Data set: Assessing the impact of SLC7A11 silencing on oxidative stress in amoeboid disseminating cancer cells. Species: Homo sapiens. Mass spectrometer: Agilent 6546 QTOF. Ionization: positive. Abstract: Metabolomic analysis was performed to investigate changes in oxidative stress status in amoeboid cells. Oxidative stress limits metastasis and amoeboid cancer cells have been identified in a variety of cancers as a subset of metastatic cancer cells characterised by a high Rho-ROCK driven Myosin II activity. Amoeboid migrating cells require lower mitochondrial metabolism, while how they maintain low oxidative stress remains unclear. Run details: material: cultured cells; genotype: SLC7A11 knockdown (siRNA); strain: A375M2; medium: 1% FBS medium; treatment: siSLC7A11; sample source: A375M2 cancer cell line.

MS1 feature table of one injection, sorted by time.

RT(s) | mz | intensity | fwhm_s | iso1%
211 | 120.953 | 5.9e3 | 29 | -
212 | 176.040 | 8.3e3 | 5 | -
212 | 395.967 | 3.8e3 | 5 | -
213 | 115.049 | 1.8e4 | 6 | -
213 | 263.145 | 1.4e4 | 4 | -
213 | 170.032 | 7.6e3 | 6 | -
213 | 285.127 | 4.3e3 | 4 | -
213 | 683.030 | 4.1e3 | 4 | -
213 | 352.002 | 4.1e3 | 4 | -
214 | 573.945 | 1.6e4 | 8 | 18
214 | 589.911 | 1.2e4 | 9 | 14
214 | 595.928 | 7.0e3 | 9 | -
214 | 280.897 | 4.1e3 | 7 | -
215 | 343.232 | 1.3e4 | 10 | 26
215 | 743.891 | 1.0e4 | 9 | 26
215 | 765.872 | 9.1e3 | 8 | -
215 | 771.890 | 6.2e3 | 7 | -
215 | 765.886 | 4.1e3 | 8 | -
216 | 730.233 | 1.0e4 | 8 | 39
216 | 721.910 | 9.5e3 | 9 | -
216 | 727.927 | 9.0e3 | 8 | -
216 | 749.907 | 6.9e3 | 9 | 19
216 | 787.857 | 4.9e3 | 9 | -
216 | 705.943 | 4.5e3 | 8 | -
216 | 643.923 | 4.2e3 | 7 | -
217 | 357.248 | 1.4e4 | 7 | 29
217 | 312.893 | 5.9e3 | 26 | -
217 | 759.858 | 4.4e3 | 11 | -
218 | 203.148 | 6.3e3 | 5 | -
218 | 334.874 | 5.5e3 | 18 | -
218 | 111.054 | 4.0e3 | 4 | -
219 | 216.896 | 9.0e3 | 11 | -
219 | 493.981 | 6.8e3 | 5 | -
220 | 471.998 | 1.9e4 | 6 | 18
220 | 129.138 | 1.7e4 | 7 | -
220 | 119.035 | 1.6e4 | 6 | -
220 | 324.058 | 1.5e4 | 5 | -
220 | 328.282 | 1.1e4 | 7 | -
220 | 200.930 | 1.0e4 | 14 | -
220 | 444.030 | 1.0e4 | 5 | -
220 | 641.944 | 9.3e3 | 6 | -
220 | 144.101 | 8.1e3 | 6 | -
220 | 250.092 | 7.9e3 | 5 | -
220 | 370.051 | 7.6e3 | 6 | -
220 | 330.058 | 7.3e3 | 9 | -
220 | 368.021 | 7.2e3 | 4 | -
220 | 100.021 | 7.1e3 | 5 | -
220 | 487.963 | 6.9e3 | 5 | -
220 | 148.060 | 6.3e3 | 5 | -
220 | 158.968 | 6.1e3 | 22 | -
220 | 236.148 | 6.1e3 | 4 | -
220 | 485.303 | 5.8e3 | 4 | -
220 | 204.086 | 5.7e3 | 8 | -
220 | 467.134 | 5.5e3 | 4 | -
220 | 647.959 | 5.2e3 | 5 | -
220 | 878.034 | 5.1e3 | 3 | -
220 | 487.992 | 4.9e3 | 4 | -
220 | 625.979 | 4.8e3 | 4 | 44
220 | 669.944 | 4.8e3 | 4 | -
220 | 284.196 | 4.8e3 | 4 | -
220 | 134.032 | 4.2e3 | 4 | -
220 | 144.065 | 4.2e3 | 6 | -
220 | 546.038 | 4.0e3 | 5 | -
220 | 549.969 | 3.9e3 | 4 | -
221 | 524.055 | 1.9e4 | 4 | 28
221 | 152.056 | 1.6e4 | 5 | -
221 | 209.127 | 1.5e4 | 4 | -
221 | 862.057 | 1.5e4 | 5 | 35
221 | 167.092 | 1.5e4 | 5 | -
221 | 314.083 | 1.5e4 | 5 | -
221 | 112.111 | 1.4e4 | 7 | -
221 | 708.076 | 1.4e4 | 5 | 28
221 | 580.013 | 1.3e4 | 5 | -
221 | 562.001 | 1.2e4 | 5 | -
221 | 155.081 | 1.1e4 | 6 | -
221 | 884.038 | 9.6e3 | 5 | 38
221 | 156.076 | 9.4e3 | 4 | -
221 | 755.975 | 8.6e3 | 5 | -
221 | 286.175 | 8.0e3 | 4 | -
221 | 100.112 | 7.9e3 | 5 | -
221 | 466.010 | 7.8e3 | 4 | -
221 | 702.060 | 7.6e3 | 5 | -
221 | 130.086 | 7.1e3 | 5 | -
221 | 101.059 | 6.6e3 | 4 | -
221 | 281.123 | 6.4e3 | 6 | -
221 | 878.022 | 6.4e3 | 5 | -
221 | 170.117 | 6.4e3 | 4 | -
221 | 130.049 | 6.3e3 | 8 | -
221 | 840.074 | 6.3e3 | 4 | -
221 | 102.054 | 5.6e3 | 9 | -
221 | 277.102 | 5.5e3 | 4 | -
221 | 777.956 | 5.4e3 | 5 | -
221 | 900.005 | 5.3e3 | 5 | -
221 | 465.206 | 5.3e3 | 4 | -
221 | 294.140 | 5.0e3 | 5 | -
221 | 793.919 | 4.4e3 | 6 | -
221 | 296.951 | 4.4e3 | 7 | -
221 | 109.051 | 4.4e3 | 6 | -
221 | 1053.984 | 4.2e3 | 4 | -
221 | 392.033 | 4.2e3 | 6 | -
221 | 125.070 | 4.1e3 | 4 | -
221 | 137.058 | 4.1e3 | 6 | -
221 | 135.030 | 4.0e3 | 8 | -
221 | 139.072 | 4.0e3 | 4 | -
221 | 906.018 | 4.0e3 | 6 | -
221 | 169.096 | 3.9e3 | 5 | -
222 | 200.138 | 1.7e4 | 6 | -
222 | 313.222 | 1.1e4 | 5 | -
222 | 183.112 | 1.0e4 | 6 | -
222 | 252.170 | 6.6e3 | 5 | -
222 | 240.170 | 6.1e3 | 5 | -
222 | 361.180 | 4.7e3 | 6 | -
222 | 737.967 | 4.3e3 | 5 | -
222 | 799.937 | 3.9e3 | 5 | -
223 | 146.080 | 3.8e3 | 5 | -
225 | 150.077 | 7.5e3 | 9 | -
225 | 396.895 | 6.1e3 | 23 | -
225 | 296.916 | 4.4e3 | 59 | -
226 | 462.842 | 5.2e3 | 55 | -
226 | 630.067 | 4.1e3 | 19 | -
227 | 121.050 | 1.6e4 | 43 | -
227 | 370.919 | 4.6e3 | 13 | -
228 | 371.228 | 6.1e3 | 8 | -
229 | 348.938 | 8.0e3 | 11 | -
229 | 386.885 | 4.5e3 | 11 | -
229 | 648.757 | 4.2e3 | 13 | -
230 | 396.889 | 7.8e3 | 28 | -
230 | 594.835 | 4.3e3 | 56 | -
231 | 456.826 | 1.2e4 | 60 | -
232 | 440.859 | 9.4e3 | 62 | -
232 | 220.944 | 3.8e3 | 33 | -
233 | 150.054 | 1.4e4 | 18 | 14
233 | 288.840 | 4.5e3 | 24 | -
234 | 420.855 | 5.1e3 | 70 | -
236 | 144.101 | 1.1e4 | 24 | -
237 | 670.726 | 4.2e3 | 11 | -
238 | 203.222 | 4.3e3 | 42 | -
239 | 258.881 | 1.0e4 | 46 | -
240 | 218.888 | 1.2e4 | 58 | -
240 | 626.774 | 6.4e3 | 4 | -
240 | 224.885 | 5.7e3 | 32 | -
240 | 670.734 | 5.4e3 | 44 | -
241 | 959.959 | 5.6e3 | 38 | -
241 | 642.736 | 4.6e3 | 24 | -
241 | 676.752 | 4.2e3 | 56 | -
242 | 145.049 | 1.2e4 | 24 | -
242 | 252.143 | 1.0e4 | 38 | -
243 | 118.927 | 7.3e3 | 61 | -
244 | 176.980 | 5.6e3 | 40 | -
244 | 824.714 | 4.7e3 | 41 | -
245 | 410.817 | 6.2e3 | 23 | -
245 | 472.792 | 5.0e3 | 41 | -
245 | 200.899 | 4.5e3 | 34 | -
247 | 846.695 | 3.9e3 | 40 | -
248 | 230.889 | 1.1e4 | 54 | -
248 | 158.968 | 7.3e3 | 27 | -
248 | 220.921 | 4.4e3 | 71 | -
249 | 100.963 | 5.4e3 | 46 | -
250 | 529.981 | 4.2e3 | 31 | -
250 | 185.892 | 4.0e3 | 34 | -
252 | 922.005 | 1.0e4 | 51 | 36
252 | 320.851 | 5.3e3 | 37 | -
252 | 376.904 | 5.2e3 | 20 | -
252 | 326.867 | 4.5e3 | 35 | -
253 | 648.752 | 6.7e3 | 38 | -
254 | 214.927 | 1.6e4 | 45 | -
256 | 298.869 | 1.4e4 | 43 | -
256 | 642.736 | 5.1e3 | 36 | -
257 | 626.769 | 7.0e3 | 45 | -
257 | 818.697 | 3.9e3 | 43 | -
258 | 117.931 | 1.1e4 | 55 | -
258 | 282.892 | 6.0e3 | 39 | -
258 | 228.923 | 4.6e3 | 31 | -
258 | 478.809 | 4.0e3 | 9 | -
259 | 302.891 | 7.7e3 | 45 | -
259 | 654.768 | 5.9e3 | 45 | -
259 | 786.763 | 3.9e3 | 33 | -
260 | 152.056 | 6.1e3 | 12 | -
260 | 304.886 | 5.4e3 | 36 | -
260 | 508.000 | 4.7e3 | 21 | -
260 | 510.826 | 4.0e3 | 45 | -
261 | 246.933 | 1.4e4 | 34 | -
262 | 396.884 | 7.8e3 | 16 | -
262 | 414.850 | 5.4e3 | 25 | -
263 | 239.966 | 8.1e3 | 47 | 22
264 | 176.979 | 6.9e3 | 20 | -
264 | 205.911 | 3.8e3 | 10 | -
265 | 450.809 | 1.1e4 | 46 | -
265 | 366.855 | 6.0e3 | 7 | -
265 | 350.891 | 4.1e3 | 8 | -
267 | 360.938 | 4.6e3 | 8 | -
267 | 382.920 | 4.2e3 | 5 | -
267 | 353.977 | 4.0e3 | 7 | -
268 | 150.054 | 1.6e4 | 5 | -
268 | 123.055 | 9.9e3 | 5 | -
268 | 195.112 | 9.7e3 | 4 | -
268 | 331.996 | 8.7e3 | 5 | -
268 | 664.113 | 5.7e3 | 5 | -
268 | 160.133 | 4.4e3 | 4 | -
269 | 170.012 | 1.9e4 | 5 | -
